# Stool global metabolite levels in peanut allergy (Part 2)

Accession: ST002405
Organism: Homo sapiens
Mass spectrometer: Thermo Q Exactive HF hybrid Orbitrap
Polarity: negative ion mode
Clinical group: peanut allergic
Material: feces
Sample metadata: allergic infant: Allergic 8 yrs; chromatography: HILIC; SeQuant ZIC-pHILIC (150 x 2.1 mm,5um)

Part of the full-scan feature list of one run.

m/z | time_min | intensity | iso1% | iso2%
156.0661 | 5.58 | 2.3e5 | - | -
122.0486 | 5.58 | 1.3e5 | - | -
135.0445 | 5.58 | 1.1e5 | - | -
129.0913 | 5.58 | 7.7e4 | - | -
146.4230 | 5.58 | 7.1e4 | - | -
182.0819 | 5.58 | 7.0e4 | - | -
157.0500 | 5.58 | 6.3e4 | - | -
199.0974 | 5.58 | 5.5e4 | - | -
197.0676 | 5.58 | 5.4e4 | - | -
155.0707 | 5.58 | 4.6e4 | - | -
101.0234 | 5.58 | 4.5e4 | - | -
99.0442 | 5.58 | 4.4e4 | - | -
121.9998 | 5.60 | 1.4e5 | - | -
171.1021 | 5.60 | 6.4e4 | - | -
145.0135 | 5.60 | 5.6e4 | - | -
272.1623 | 5.60 | 5.5e4 | - | -
160.4266 | 5.62 | 1.5e5 | 32 | -
181.0678 | 5.62 | 1.0e5 | - | -
183.1023 | 5.62 | 9.8e4 | - | -
213.0878 | 5.62 | 7.6e4 | - | -
184.1086 | 5.62 | 7.4e4 | - | -
166.0504 | 5.62 | 6.5e4 | - | -
172.0608 | 5.62 | 6.3e4 | - | -
154.0868 | 5.62 | 5.0e4 | - | -
131.0818 | 5.62 | 4.9e4 | - | -
394.0927 | 5.62 | 4.5e4 | - | -
161.0450 | 5.64 | 1.9e5 | - | -
143.0344 | 5.64 | 9.0e4 | - | -
145.7514 | 5.64 | 6.6e4 | - | -
190.0043 | 5.64 | 6.2e4 | - | -
240.0989 | 5.64 | 5.7e4 | - | -
163.0609 | 5.64 | 4.6e4 | - | -
110.9977 | 5.66 | 2.4e5 | - | -
111.0392 | 5.66 | 9.3e4 | - | -
153.0663 | 5.66 | 8.7e4 | - | -
209.0122 | 5.66 | 6.8e4 | - | -
196.0614 | 5.66 | 6.7e4 | - | -
157.1228 | 5.69 | 1.2e5 | - | -
146.0606 | 5.69 | 1.0e5 | - | -
181.0499 | 5.69 | 5.7e4 | - | -
143.0889 | 5.69 | 5.6e4 | - | -
124.0397 | 5.69 | 5.1e4 | - | -
245.1141 | 5.69 | 4.8e4 | - | -
257.0778 | 5.71 | 2.3e5 | - | -
174.0768 | 5.71 | 1.8e5 | - | -
169.0988 | 5.71 | 1.7e5 | - | -
130.0867 | 5.71 | 1.0e5 | - | -
143.0345 | 5.71 | 7.7e4 | - | -
116.0709 | 5.71 | 6.3e4 | - | -
101.0236 | 5.71 | 6.2e4 | - | -
157.0502 | 5.71 | 6.0e4 | - | -
424.1036 | 5.71 | 5.7e4 | - | -
195.0770 | 5.71 | 5.1e4 | - | -
367.2337 | 5.71 | 4.8e4 | - | -
196.0722 | 5.71 | 4.3e4 | - | -
222.0769 | 5.74 | 2.6e5 | - | -
381.1918 | 5.74 | 1.2e5 | 30 | -
123.0276 | 5.74 | 1.1e5 | - | -
277.1190 | 5.74 | 1.0e5 | 28 | -
237.0990 | 5.74 | 7.8e4 | - | -
153.0664 | 5.74 | 7.5e4 | - | -
264.0511 | 5.74 | 7.2e4 | - | -
167.0204 | 5.74 | 5.9e4 | - | -
145.0794 | 5.74 | 5.7e4 | - | -
284.0598 | 5.74 | 5.0e4 | - | -
98.0237 | 5.74 | 4.6e4 | - | -
281.1028 | 5.74 | 4.3e4 | - | -
189.0764 | 5.76 | 2.8e5 | - | -
167.0457 | 5.76 | 1.5e5 | - | -
143.1069 | 5.76 | 1.2e5 | - | -
169.7706 | 5.76 | 1.2e5 | - | -
217.1077 | 5.76 | 8.5e4 | - | -
195.0017 | 5.76 | 7.7e4 | - | -
174.0481 | 5.76 | 7.0e4 | - | -
483.2964 | 5.76 | 6.7e4 | - | -
269.1030 | 5.76 | 6.1e4 | - | -
313.0928 | 5.76 | 5.9e4 | - | -
123.9014 | 5.76 | 5.7e4 | - | -
157.0865 | 5.76 | 5.4e4 | - | -
126.9963 | 5.78 | 2.9e5 | - | -
115.0392 | 5.78 | 2.0e5 | - | -
93.0335 | 5.78 | 1.6e5 | - | -
219.1307 | 5.78 | 1.1e5 | - | -
117.0549 | 5.78 | 9.8e4 | - | -
129.0551 | 5.78 | 9.0e4 | - | -
232.0824 | 5.78 | 7.7e4 | - | -
204.0872 | 5.78 | 5.3e4 | - | -
138.0555 | 5.78 | 4.6e4 | - | -
103.9978 | 5.78 | 4.5e4 | - | -
236.0562 | 5.81 | 2.8e5 | 17 | -
151.0119 | 5.81 | 2.3e5 | - | -
164.9859 | 5.81 | 1.6e5 | - | -
185.0452 | 5.81 | 1.1e5 | - | -
121.0288 | 5.81 | 1.1e5 | - | -
228.0873 | 5.81 | 1.0e5 | - | -
119.0165 | 5.81 | 1.0e5 | - | -
168.0661 | 5.81 | 9.9e4 | - | -
227.1035 | 5.81 | 8.7e4 | - | -
135.0445 | 5.81 | 8.2e4 | - | -
183.0295 | 5.81 | 7.8e4 | - | -
